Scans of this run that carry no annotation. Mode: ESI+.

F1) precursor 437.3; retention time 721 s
strong (>30%): 437.2
medium (5-30%): 188.1 259.1 292.2 351.2 369.1 371.2 374.3 395.2 406.2 417.3 434.3 435.2 435.3

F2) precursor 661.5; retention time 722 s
strong (>30%): 661.5
medium (5-30%): 225.1 549.3 658.5 659.5
weak (<5%): 122.1 197.1 226.9 495.3 550.3 602.4 607.4 608.4 658.4

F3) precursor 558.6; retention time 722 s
strong (>30%): 558.6
medium (5-30%): 108.0 216.9 284.8 307.3 529.3 543.4 549.5 555.3 555.4 555.9 556.1 556.6 558.8

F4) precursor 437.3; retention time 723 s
strong (>30%): 437.2
medium (5-30%): 221.2 242.9 347.2 434.3 435.2 435.5
weak (<5%): 133.1 289.1 304.1 352.2 434.2 434.4 435.3

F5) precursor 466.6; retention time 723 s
strong (>30%): 466.5
medium (5-30%): 159.0 227.0 240.1 240.2 244.0 266.0 371.2 427.3 463.3 463.8 464.3 464.3 465.0

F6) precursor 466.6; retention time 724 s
strong (>30%): 466.5
medium (5-30%): 189.0 226.9 266.0 383.2 463.3 464.3
weak (<5%): 130.0 171.1 263.0 293.2 301.0 414.8 463.8

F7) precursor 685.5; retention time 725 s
strong (>30%): 683.4 685.4
medium (5-30%): 146.1 355.2 467.3 684.0 685.5
weak (<5%): 130.0 136.0 159.0 228.1 379.2 430.9 602.4

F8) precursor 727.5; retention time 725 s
strong (>30%): 685.4 727.5
medium (5-30%): 159.0 226.9 266.0 658.5 661.5 662.5 663.5 686.4 687.4 725.3 725.4 725.5

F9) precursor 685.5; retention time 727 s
strong (>30%): 683.4 685.4
medium (5-30%): 130.0 150.1 151.1 159.0 201.0 227.0 379.9 440.6 495.3 587.3 685.5 685.6

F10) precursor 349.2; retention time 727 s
strong (>30%): 349.2
medium (5-30%): 347.2
weak (<5%): 86.3 103.0 148.0 156.1 160.1 280.1 305.2 306.0 322.3 346.8 347.2 349.1

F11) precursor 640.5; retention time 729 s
strong (>30%): 640.4
medium (5-30%): 108.1 130.0 283.3 283.3 295.0 303.2 310.9 312.3 357.3 569.3 638.7 640.6 640.6

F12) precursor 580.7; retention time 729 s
strong (>30%): 536.6 537.6 580.6
medium (5-30%): 222.1 226.9 255.3 282.3 284.3 379.9 430.9 492.5 540.6 578.6 580.4

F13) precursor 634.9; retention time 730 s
strong (>30%): 159.0 227.0 362.9 430.9
medium (5-30%): 228.0 282.3 363.0 363.9 395.4 498.9 507.3 569.3 590.6 633.4

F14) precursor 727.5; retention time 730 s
strong (>30%): 685.4 727.5
medium (5-30%): 141.1 159.0 358.2 420.9 659.7 661.4 661.5 662.5 686.4 687.4 727.7 727.8

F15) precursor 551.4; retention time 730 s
strong (>30%): 551.4
medium (5-30%): 266.0 278.3 284.3 413.3 415.2 421.2 464.5 481.3 482.3 492.6 548.5 548.9 551.6

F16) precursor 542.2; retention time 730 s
strong (>30%): 494.5 542.1
medium (5-30%): 135.0 201.0 271.0 302.1 336.9 343.4 345.0 451.5 506.1 507.3 538.6 539.6

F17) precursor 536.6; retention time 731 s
strong (>30%): 536.6
medium (5-30%): 266.0 281.0 284.3 299.1
weak (<5%): 130.0 159.0 221.1 222.1 285.3 503.1 504.1 505.1 534.6

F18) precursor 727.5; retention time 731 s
strong (>30%): 685.4 727.5
medium (5-30%): 122.1 159.0 226.9 252.9 271.1 310.8 657.4 686.4 687.4 696.4 727.6 727.6

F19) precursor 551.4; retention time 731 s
strong (>30%): 481.3 551.4
medium (5-30%): 122.1 186.1 227.0 255.3 318.2 375.7 417.1 482.3 492.5 503.3 548.6 551.6

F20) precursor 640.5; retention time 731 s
strong (>30%): 640.4
medium (5-30%): 48.4 108.1 231.1 314.7 325.1 337.1 504.9 553.3 569.3 570.3 638.4 638.6 640.5

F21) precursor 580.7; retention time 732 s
strong (>30%): 492.5 536.6 537.6
medium (5-30%): 227.0 254.3 256.3 266.0 282.3 285.3 295.9 316.2 538.6 578.6 580.6

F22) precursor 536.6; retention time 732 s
strong (>30%): 536.6
medium (5-30%): 266.0 284.3 285.3 503.1
weak (<5%): 102.1 227.0 268.3 281.1 299.1 492.5 533.3 533.5 534.3

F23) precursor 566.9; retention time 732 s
strong (>30%): 159.0 226.9 282.3 362.9 430.9 565.4
medium (5-30%): 91.0 130.0 266.0 284.3 564.6 564.7 565.2 566.6

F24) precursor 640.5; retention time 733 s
strong (>30%): 159.0 569.3 640.4
medium (5-30%): 108.1 109.1 255.3 261.1 498.9 537.9 557.3 575.4 606.9 637.1 638.6

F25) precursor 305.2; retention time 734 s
strong (>30%): 305.2
medium (5-30%): 303.1
weak (<5%): 130.0 145.2 149.0 171.0 172.1 200.1 213.2 303.1 303.1 303.1 303.2 305.1

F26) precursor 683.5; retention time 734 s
strong (>30%): 683.4
medium (5-30%): 159.0 226.9 275.1 411.0 413.0 552.3 599.3 613.3 614.3 627.0 652.4 663.5 680.6

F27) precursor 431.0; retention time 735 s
strong (>30%): 227.0
medium (5-30%): 159.0 221.1 227.9 311.3 362.9 429.2 429.3
weak (<5%): 255.9 283.1 363.0 429.3 429.3 431.2

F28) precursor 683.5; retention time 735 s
strong (>30%): 683.4
medium (5-30%): 108.0 122.1 123.1 161.1 193.1 227.9 254.1 430.9 613.3 647.4 651.9 680.4 681.4

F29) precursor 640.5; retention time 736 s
strong (>30%): 207.1 227.0 638.7 640.4
medium (5-30%): 159.0 178.1 193.1 193.1 266.0 274.1 401.9 520.6 569.3 592.3

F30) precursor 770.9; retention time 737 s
strong (>30%): 227.0 430.9 498.9
medium (5-30%): 108.1 116.0 130.0 159.0 266.0 294.9 362.9 460.8 566.9 634.9 724.6

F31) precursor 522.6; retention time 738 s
strong (>30%): 522.6
medium (5-30%): 159.0 184.9 330.8 520.6 522.3 522.3
weak (<5%): 192.2 273.1 455.3 519.3 519.6 520.9 522.3

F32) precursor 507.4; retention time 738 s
strong (>30%): 504.5 507.3
medium (5-30%): 188.1 320.1 435.2 437.2 438.2 440.2 441.3 459.2 505.3 505.3 505.5 507.2

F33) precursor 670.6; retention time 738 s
strong (>30%): 159.0 227.0 667.4 670.5
medium (5-30%): 198.0 266.0 362.9 446.2 447.3 537.9 558.4 559.4 668.4 668.5

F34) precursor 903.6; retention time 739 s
strong (>30%): 226.9
medium (5-30%): 159.0 228.0 266.0 294.9 362.9 430.9 566.9 634.9 702.9 770.9 838.8 838.9 903.6

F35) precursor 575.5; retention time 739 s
strong (>30%): 575.4
medium (5-30%): 575.4
weak (<5%): 165.0 227.0 284.0 351.2 463.3 464.3 470.9 573.3 573.3 573.5 573.5 575.3

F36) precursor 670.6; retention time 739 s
strong (>30%): 446.3 667.4 670.5
medium (5-30%): 130.0 159.0 227.0 266.0 362.9 430.9 469.9 558.4 668.4 668.6 670.4

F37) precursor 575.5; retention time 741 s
strong (>30%): 575.4
weak (<5%): 159.0 226.9 230.9 351.2 352.2 437.2 443.3 463.3 464.3 465.3 572.6 573.3 575.6

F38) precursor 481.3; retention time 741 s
strong (>30%): 481.3
medium (5-30%): 159.0 210.0 329.2 348.7 441.3 442.3 443.3 463.7 479.2 479.4 479.5 479.6 481.5

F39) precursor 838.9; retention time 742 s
strong (>30%): 227.0 430.9 566.9 702.9
medium (5-30%): 156.8 159.0 266.0 294.9 362.9 431.9 567.9 634.9 703.9 771.5

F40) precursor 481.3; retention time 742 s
strong (>30%): 481.3
medium (5-30%): 106.9 213.0 241.2 276.2 333.2 408.3 419.2 441.3 442.3 478.3 478.5 479.2 481.6

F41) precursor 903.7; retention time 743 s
strong (>30%): 227.0 362.9
medium (5-30%): 159.0 229.0 401.9 467.5 498.9 503.2 566.9 634.9 635.9 702.9 770.9 903.6

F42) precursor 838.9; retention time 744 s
strong (>30%): 227.0 566.9
medium (5-30%): 159.0 228.0 229.0 362.9 430.9 498.9 634.9 635.9 636.9 702.9 770.8 771.5

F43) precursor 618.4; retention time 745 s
strong (>30%): 315.1 317.1 333.1 521.2 523.2 577.3 579.3
medium (5-30%): 299.0 316.1 334.1 335.1 522.2 578.3 580.3

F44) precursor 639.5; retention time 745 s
strong (>30%): 639.4
medium (5-30%): 94.1 147.1 228.0 229.0 283.3 367.0 401.9 513.3 569.3 583.9 592.6 606.4 639.3

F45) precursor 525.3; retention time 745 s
strong (>30%): 522.6 523.6 525.3
medium (5-30%): 215.1 226.3 238.4 270.3 283.3 289.2 396.2 493.3 520.5 523.2 525.6

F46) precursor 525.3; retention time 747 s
strong (>30%): 522.6 523.6 525.3
medium (5-30%): 170.1 205.0 250.9 270.3 298.3 329.1 335.2 393.2 522.5 523.3 523.8

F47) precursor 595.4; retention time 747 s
strong (>30%): 595.4
medium (5-30%): 159.0 171.1 257.0 320.9 331.2 521.0 525.3 526.3 592.6 593.4 593.5 593.6 595.7

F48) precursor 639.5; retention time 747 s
strong (>30%): 639.4
medium (5-30%): 247.2 312.3 362.9 363.9 367.0 455.9 506.9 553.3 570.3 601.4 618.4 637.3 637.4

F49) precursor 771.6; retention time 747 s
strong (>30%): 226.9 771.5
medium (5-30%): 146.0 159.0 159.0 160.0 198.0 351.1 362.9 430.9 432.9 498.9 566.9 769.8

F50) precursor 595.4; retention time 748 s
strong (>30%): 525.3 595.4
medium (5-30%): 159.0 173.1 226.9 254.3 294.9 311.2 362.9 461.0 509.3 526.3 592.5 593.4

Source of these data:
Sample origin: Cyanobacteria
MS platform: maXis
Preparation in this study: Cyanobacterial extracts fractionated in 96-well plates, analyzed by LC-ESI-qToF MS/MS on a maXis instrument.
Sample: method: LC-ESI-qToF MS/MS, maXis
Data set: Cyanobacteria
